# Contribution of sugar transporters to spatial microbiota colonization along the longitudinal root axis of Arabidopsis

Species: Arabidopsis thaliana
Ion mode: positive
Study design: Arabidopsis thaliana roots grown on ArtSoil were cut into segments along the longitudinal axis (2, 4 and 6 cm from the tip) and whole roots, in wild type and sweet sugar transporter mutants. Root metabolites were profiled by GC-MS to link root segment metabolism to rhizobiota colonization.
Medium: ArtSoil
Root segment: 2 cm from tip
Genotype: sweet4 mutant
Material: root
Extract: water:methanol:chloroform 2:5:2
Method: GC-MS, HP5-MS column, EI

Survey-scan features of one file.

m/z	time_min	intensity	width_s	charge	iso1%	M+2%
161.0	10.93	5.1e3	2	-	-	-
159.0	10.93	5.0e3	2	-	-	-
157.0	10.93	4.9e3	2	-	-	-
259.0	10.93	4.7e3	2	-	-	-
100.0	10.93	4.5e3	2	-	-	-
87.0	10.93	4.3e3	2	-	-	-
237.0	10.93	3.5e3	2	1	18	16
89.0	10.93	3.3e3	2	-	-	-
155.0	10.93	3.1e3	2	-	-	-
292.1	10.93	2.9e3	2	-	-	-
185.0	10.93	2.7e3	2	-	-	-
142.0	10.93	2.6e3	2	-	-	-
86.0	10.93	2.0e3	3	-	-	-
205.0	10.93	1.1e4	2	-	-	-
350.1	10.93	8.7e3	2	1	34	19
293.1	10.93	4.7e3	2	1	29	21
231.0	10.93	4.5e3	2	-	-	-
206.0	10.93	3.1e3	2	-	-	-
299.0	10.93	2.9e3	2	1	31	19
215.0	10.93	2.8e3	2	-	-	-
83.0	10.93	2.6e3	3	-	-	-
128.0	10.93	2.3e3	3	-	-	-
84.0	10.94	6.7e3	2	-	-	-
209.0	10.96	3.5e3	2	1	17	14
136.9	10.96	2.2e3	2	-	-	-
243.0	10.96	2.0e3	2	-	-	-
123.1	10.99	4.0e3	2	1	16	13
95.0	10.99	1.9e3	2	-	-	-
97.1	11.00	6.1e3	3	-	-	-
67.0	11.00	2.7e3	4	-	-	-
109.1	11.00	2.4e3	2	-	-	-
81.0	11.00	2.2e3	2	-	-	-
99.1	11.00	6.1e3	2	-	-	-
174.1	11.02	1.8e4	2	-	-	-
175.1	11.02	4.6e3	2	-	-	-
146.0	11.02	3.9e3	3	-	-	-
89.0	11.02	2.1e3	3	-	-	-
200.0	11.02	2.0e3	2	-	-	-
103.0	11.03	9.9e3	2	1	13	-
101.0	11.03	8.2e3	2	-	-	-
145.0	11.03	2.4e3	2	-	-	-
102.0	11.03	2.4e3	2	-	-	-
86.0	11.03	2.3e3	4	-	-	-
243.1	11.03	1.4e4	1	1	22	13
115.1	11.03	1.2e4	2	-	-	-
100.1	11.03	1.0e4	2	-	-	-
161.1	11.03	9.2e3	2	1	15	10
128.0	11.03	7.6e3	2	-	-	-
201.0	11.03	1.9e3	2	-	-	-
141.0	11.03	1.8e3	2	-	-	-
88.0	11.03	3.2e3	2	-	-	-
111.0	11.04	2.7e3	2	-	-	-
143.0	11.04	2.2e3	2	-	-	-
227.1	11.04	1.9e3	3	-	-	-
221.0	11.06	3.6e3	2	1	24	19
67.0	11.11	2.9e3	2	-	-	-
171.1	11.11	2.7e3	2	-	-	-
105.0	11.11	2.1e3	2	-	-	-
96.1	11.11	9.2e3	2	-	-	-
116.1	11.11	5.0e3	1	-	-	-
115.0	11.11	4.1e3	2	-	-	-
172.0	11.11	3.3e3	2	-	-	-
61.0	11.11	3.3e3	2	-	-	-
101.0	11.11	3.0e3	2	-	-	-
81.0	11.11	2.4e3	2	-	-	-
127.1	11.11	1.8e4	2	-	-	-
129.0	11.11	1.7e4	2	-	-	-
229.1	11.11	1.4e4	2	1	22	-
109.1	11.11	1.1e4	2	-	-	-
72.1	11.11	8.2e3	2	-	-	-
113.1	11.11	8.1e3	2	1	15	-
173.0	11.11	7.4e3	2	-	-	-
214.1	11.11	7.2e3	2	-	-	-
132.0	11.11	7.1e3	2	-	-	-
201.1	11.11	6.7e3	2	1	23	11
121.1	11.11	6.0e3	2	1	14	24
70.0	11.11	5.7e3	2	-	-	-
71.1	11.11	5.5e3	2	-	-	-
95.0	11.11	5.0e3	2	-	-	-
87.0	11.11	4.4e3	2	-	-	-
185.1	11.11	3.6e3	2	-	-	-
128.1	11.11	3.5e3	2	-	-	-
137.1	11.11	3.3e3	2	-	-	-
82.1	11.11	2.9e3	2	-	-	-
93.0	11.11	2.4e3	2	-	-	-
91.0	11.11	2.3e3	2	-	-	-
89.0	11.11	2.1e3	3	-	-	-
228.1	11.11	2.1e3	2	-	-	-
227.1	11.11	2.0e3	2	-	-	-
110.1	11.12	2.7e3	2	-	-	-
191.1	11.13	8.1e3	2	1	19	13
174.1	11.15	3.8e3	2	-	-	-
267.0	11.15	2.1e3	2	-	-	-
349.1	11.16	2.8e3	2	1	33	-
369.1	11.16	2.9e3	2	1	34	-
205.1	11.17	2.8e3	2	-	-	-
217.1	11.17	4.3e3	2	-	-	-
221.0	11.17	2.3e3	3	-	-	-
198.0	11.18	1.9e3	2	-	-	-
114.0	11.20	3.0e3	2	-	-	-
